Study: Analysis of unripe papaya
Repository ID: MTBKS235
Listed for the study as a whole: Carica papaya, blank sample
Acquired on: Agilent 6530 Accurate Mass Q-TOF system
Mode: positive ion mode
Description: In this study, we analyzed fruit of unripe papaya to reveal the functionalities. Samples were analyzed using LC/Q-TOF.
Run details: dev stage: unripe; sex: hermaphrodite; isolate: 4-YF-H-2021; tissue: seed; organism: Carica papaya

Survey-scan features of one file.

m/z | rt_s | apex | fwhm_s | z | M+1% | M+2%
256.190 | 1006 | 1.5e3 | 1 | - | - | -
279.695 | 1007 | 1.9e3 | 3 | - | - | -
140.951 | 1008 | 1.3e3 | 3 | - | - | -
158.962 | 1008 | 2.7e3 | 4 | - | - | -
291.083 | 1008 | 2.9e3 | 4 | - | - | -
256.187 | 1008 | 1.8e3 | 4 | - | - | -
256.190 | 1009 | 1.4e3 | 2 | - | - | -
243.132 | 1010 | 1.3e3 | 5 | - | - | -
97.968 | 1011 | 1.8e3 | 115 | - | - | -
182.970 | 1012 | 1.2e3 | 9 | - | - | -
158.000 | 1014 | 1.4e3 | 11 | - | - | -
266.173 | 1015 | 1.7e3 | 3 | 2 | 37 | -
140.953 | 1016 | 1.3e3 | 11 | - | - | -
223.988 | 1017 | 1.5e3 | 4 | - | - | -
198.938 | 1019 | 1.2e3 | 18 | - | - | -
248.110 | 1021 | 1.3e3 | 3 | - | - | -
140.952 | 1022 | 1.2e3 | 4 | - | - | -
151.948 | 1023 | 1.5e3 | 15 | - | - | -
84.959 | 1023 | 3.3e3 | 538 | - | - | -
182.971 | 1023 | 1.3e3 | 7 | - | - | -
223.987 | 1023 | 1.9e3 | 17 | - | - | -
142.999 | 1024 | 2.3e3 | 48 | - | - | -
182.967 | 1025 | 1.4e3 | 2 | - | - | -
158.041 | 1028 | 1.2e3 | 1 | - | - | -
258.203 | 1029 | 1.3e3 | 4 | - | - | -
255.179 | 1029 | 2.2e3 | 5 | - | - | -
134.043 | 1030 | 1.4e3 | 4 | - | - | -
149.953 | 1030 | 1.4e3 | 2 | - | - | -
158.963 | 1030 | 3.0e3 | 57 | - | - | -
140.953 | 1030 | 1.2e3 | 27 | - | - | -
182.970 | 1032 | 1.3e3 | 8 | - | - | -
149.043 | 1032 | 2.7e3 | 49 | - | - | -
520.328 | 1033 | 3.7e3 | 4 | 1 | 27 | -
420.086 | 1033 | 1.5e3 | 8 | - | - | -
398.106 | 1035 | 2.3e3 | 8 | - | - | -
238.179 | 1036 | 1.5e3 | 4 | - | - | -
121.050 | 1036 | 1.4e3 | 2 | - | - | -
282.204 | 1037 | 2.0e3 | 4 | - | - | -
152.038 | 1037 | 1.3e3 | 11 | - | - | -
158.001 | 1037 | 1.3e3 | 6 | - | - | -
299.051 | 1037 | 1.9e3 | 4 | - | - | -
434.204 | 1037 | 1.5e3 | 4 | - | - | -
182.974 | 1038 | 1.4e3 | 2 | - | - | -
398.104 | 1040 | 1.2e3 | 2 | - | - | -
223.989 | 1040 | 1.6e3 | 6 | - | - | -
237.174 | 1040 | 3.3e3 | 5 | - | - | -
149.045 | 1040 | 3.0e3 | 8 | - | - | -
149.954 | 1041 | 1.6e3 | 3 | - | - | -
473.338 | 1041 | 1.7e3 | 3 | 1 | 36 | -
294.191 | 1042 | 1.6e3 | 4 | - | - | -
587.371 | 1042 | 1.3e3 | 3 | 1 | 45 | -
182.970 | 1044 | 1.3e3 | 6 | - | - | -
198.939 | 1045 | 1.2e3 | 10 | - | - | -
151.949 | 1045 | 1.2e3 | 5 | - | - | -
158.002 | 1045 | 1.2e3 | 19 | - | - | -
493.357 | 1046 | 3.2e3 | 6 | - | - | -
267.180 | 1046 | 2.8e3 | 4 | 2 | 30 | -
280.189 | 1046 | 1.8e3 | 4 | - | - | -
256.189 | 1048 | 2.1e3 | 5 | - | - | -
564.352 | 1049 | 1.9e3 | 5 | 1 | 39 | -
256.186 | 1049 | 2.3e3 | 3 | - | - | -
192.173 | 1049 | 1.3e3 | 6 | - | - | -
229.173 | 1049 | 3.3e3 | 5 | 2 | 33 | -
380.276 | 1049 | 2.5e3 | 6 | - | - | -
124.110 | 1049 | 1.5e3 | 6 | - | - | -
537.269 | 1049 | 3.4e3 | 4 | 1 | 39 | -
238.974 | 1050 | 2.0e3 | 4 | - | - | -
248.187 | 1050 | 1.4e3 | 2 | - | - | -
539.270 | 1050 | 1.6e3 | 5 | - | - | -
408.289 | 1050 | 1.4e3 | 5 | - | - | -
240.183 | 1050 | 1.4e3 | 3 | - | - | -
146.059 | 1052 | 3.0e3 | 5 | - | - | -
280.186 | 1054 | 2.3e3 | 3 | 2 | 20 | -
267.181 | 1055 | 1.4e3 | 5 | - | - | -
302.155 | 1056 | 1.3e3 | 3 | - | - | -
240.184 | 1058 | 1.6e3 | 5 | - | - | -
229.172 | 1058 | 2.4e3 | 5 | 2 | 36 | -
477.526 | 1058 | 2.3e3 | 2 | - | - | -
323.103 | 1058 | 1.8e3 | 3 | - | - | -
538.337 | 1059 | 1.4e3 | 3 | - | - | -
256.187 | 1059 | 1.2e3 | 5 | - | - | -
511.325 | 1059 | 1.8e3 | 4 | - | - | -
407.287 | 1060 | 4.0e3 | 5 | - | - | -
537.270 | 1060 | 2.9e3 | 4 | - | - | -
380.276 | 1060 | 1.9e3 | 3 | - | - | -
539.267 | 1060 | 1.3e3 | 4 | 1 | 42 | -
506.294 | 1061 | 1.4e3 | 4 | 1 | 31 | -
261.157 | 1061 | 1.6e3 | 3 | - | - | -
246.175 | 1061 | 1.3e3 | 7 | - | - | -
158.001 | 1062 | 1.2e3 | 9 | - | - | -
321.105 | 1063 | 2.1e3 | 5 | - | - | -
350.082 | 1063 | 2.6e3 | 4 | 1 | 26 | -
292.187 | 1064 | 1.3e3 | 4 | - | - | -
220.169 | 1064 | 1.3e3 | 3 | - | - | -
325.218 | 1065 | 2.7e3 | 8 | 1 | 23 | -
253.162 | 1065 | 1.7e3 | 2 | - | - | -
244.177 | 1065 | 1.7e3 | 5 | 2 | 47 | -
487.345 | 1065 | 1.6e3 | 3 | 1 | 28 | -
487.349 | 1065 | 1.3e3 | 5 | 1 | 33 | -
182.968 | 1066 | 1.3e3 | 3 | - | - | -
176.068 | 1067 | 3.2e3 | 4 | - | - | -
223.986 | 1068 | 1.7e3 | 26 | - | - | -
350.082 | 1068 | 1.9e3 | 2 | 1 | 25 | -
369.164 | 1068 | 1.3e3 | 4 | - | - | -
158.000 | 1068 | 1.2e3 | 19 | - | - | -
369.161 | 1069 | 1.6e3 | 4 | - | - | -
350.084 | 1069 | 2.2e3 | 5 | - | - | -
220.167 | 1070 | 1.3e3 | 6 | - | - | -
238.801 | 1071 | 3.2e3 | 2 | - | - | -
209.079 | 1071 | 1.5e3 | 5 | - | - | -
325.219 | 1072 | 2.5e3 | 8 | 1 | 21 | -
239.683 | 1072 | 1.6e3 | 7 | - | - | -
321.106 | 1073 | 1.6e3 | 4 | - | - | -
152.036 | 1073 | 1.3e3 | 28 | - | - | -
198.938 | 1074 | 1.2e3 | 16 | - | - | -
182.971 | 1074 | 1.2e3 | 3 | - | - | -
245.186 | 1075 | 1.9e3 | 4 | - | - | -
140.951 | 1075 | 1.2e3 | 3 | - | - | -
291.095 | 1075 | 2.8e3 | 5 | - | - | -
245.183 | 1075 | 1.7e3 | 3 | - | - | -
151.948 | 1075 | 1.2e3 | 16 | - | - | -
282.093 | 1078 | 1.2e3 | 4 | - | - | -
112.006 | 1080 | 2.2e3 | 70 | - | - | -
182.967 | 1080 | 1.3e3 | 7 | - | - | -
223.986 | 1083 | 1.9e3 | 51 | - | - | -
140.952 | 1084 | 1.2e3 | 7 | - | - | -
357.232 | 1086 | 1.3e3 | 3 | - | - | -
111.009 | 1086 | 2.0e3 | 43 | - | - | -
341.168 | 1089 | 2.0e3 | 4 | - | - | -
362.097 | 1089 | 1.6e3 | 5 | - | - | -
157.999 | 1089 | 1.2e3 | 9 | - | - | -
247.182 | 1090 | 1.5e3 | 5 | - | - | -
198.938 | 1091 | 1.2e3 | 9 | - | - | -
232.117 | 1091 | 1.3e3 | 4 | - | - | -
334.069 | 1091 | 1.9e3 | 3 | - | - | -
329.114 | 1091 | 3.0e3 | 4 | - | - | -
182.967 | 1091 | 1.4e3 | 9 | - | - | -
292.187 | 1092 | 1.7e3 | 4 | - | - | -
237.171 | 1094 | 1.4e3 | 7 | - | - | -
112.005 | 1094 | 2.1e3 | 27 | - | - | -
265.183 | 1096 | 2.9e3 | 4 | 2 | 29 | -
379.243 | 1096 | 1.3e3 | 3 | 2 | 49 | -
271.054 | 1097 | 2.6e3 | 5 | - | - | -
271.207 | 1097 | 1.3e3 | 3 | - | - | -
158.964 | 1097 | 2.6e3 | 17 | - | - | -
158.001 | 1098 | 1.4e3 | 24 | - | - | -
150.040 | 1099 | 1.4e3 | 6 | - | - | -
262.188 | 1102 | 1.5e3 | 6 | 2 | 51 | -
501.363 | 1104 | 3.0e3 | 5 | - | - | -
619.168 | 1104 | 3.2e3 | 5 | 1 | 43 | -
245.183 | 1106 | 1.3e3 | 1 | - | - | -
182.967 | 1107 | 1.3e3 | 3 | - | - | -
158.963 | 1107 | 2.2e3 | 11 | - | - | -
140.952 | 1110 | 1.2e3 | 21 | - | - | -
198.937 | 1110 | 1.3e3 | 21 | - | - | -
239.689 | 1111 | 1.8e3 | 6 | - | - | -
478.368 | 1111 | 1.5e3 | 5 | - | - | -
59.049 | 1111 | 1.2e3 | 3 | - | - | -
128.023 | 1112 | 1.3e3 | 10 | - | - | -
290.689 | 1113 | 1.3e3 | 4 | 2 | 47 | -
163.131 | 1114 | 1.8e3 | 22 | - | - | -
182.970 | 1115 | 1.4e3 | 11 | - | - | -
477.359 | 1115 | 1.6e3 | 4 | 1 | 37 | -
479.088 | 1118 | 1.7e3 | 5 | 1 | 36 | -
598.244 | 1119 | 2.9e3 | 4 | 1 | 35 | -
158.963 | 1119 | 2.3e3 | 10 | - | - | -
109.100 | 1122 | 1.4e3 | 5 | - | - | -
158.000 | 1123 | 1.2e3 | 3 | - | - | -
158.001 | 1125 | 1.5e3 | 14 | - | - | -
152.035 | 1127 | 1.2e3 | 12 | - | - | -
158.963 | 1129 | 2.1e3 | 16 | - | - | -
234.075 | 1129 | 1.6e3 | 4 | - | - | -
158.043 | 1129 | 1.6e3 | 3 | - | - | -
223.987 | 1131 | 1.9e3 | 23 | - | - | -
252.189 | 1132 | 1.5e3 | 1 | - | - | -
207.157 | 1134 | 1.3e3 | 8 | - | - | -
238.681 | 1135 | 1.6e3 | 13 | - | - | -
121.051 | 1135 | 1.3e3 | 1 | - | - | -
400.098 | 1136 | 3.5e3 | 4 | - | - | -
252.195 | 1136 | 3.2e3 | 7 | - | - | -
182.971 | 1137 | 1.2e3 | 7 | - | - | -
252.696 | 1137 | 1.9e3 | 4 | - | - | -
182.968 | 1140 | 1.3e3 | 3 | - | - | -
403.255 | 1142 | 1.5e3 | 5 | - | - | -
238.177 | 1143 | 3.6e3 | 28 | - | - | -
152.036 | 1144 | 1.3e3 | 24 | - | - | -
252.193 | 1145 | 3.1e3 | 6 | - | - | -
158.964 | 1145 | 2.4e3 | 102 | - | - | -
503.381 | 1145 | 1.8e3 | 5 | 1 | 34 | -
383.260 | 1147 | 1.7e3 | 17 | - | - | -
441.148 | 1147 | 2.1e3 | 4 | - | - | -
112.006 | 1147 | 2.1e3 | 123 | - | - | -
122.962 | 1153 | 1.6e3 | 73 | - | - | -
198.938 | 1153 | 1.5e3 | 11 | - | - | -
266.100 | 1159 | 3.9e3 | 5 | - | - | -
182.964 | 1159 | 1.6e3 | 4 | - | - | -
149.953 | 1160 | 1.7e3 | 2 | - | - | -
217.105 | 1161 | 1.4e3 | 23 | - | - | -
223.986 | 1166 | 1.9e3 | 37 | - | - | -
511.314 | 1173 | 1.6e3 | 4 | 1 | 48 | -
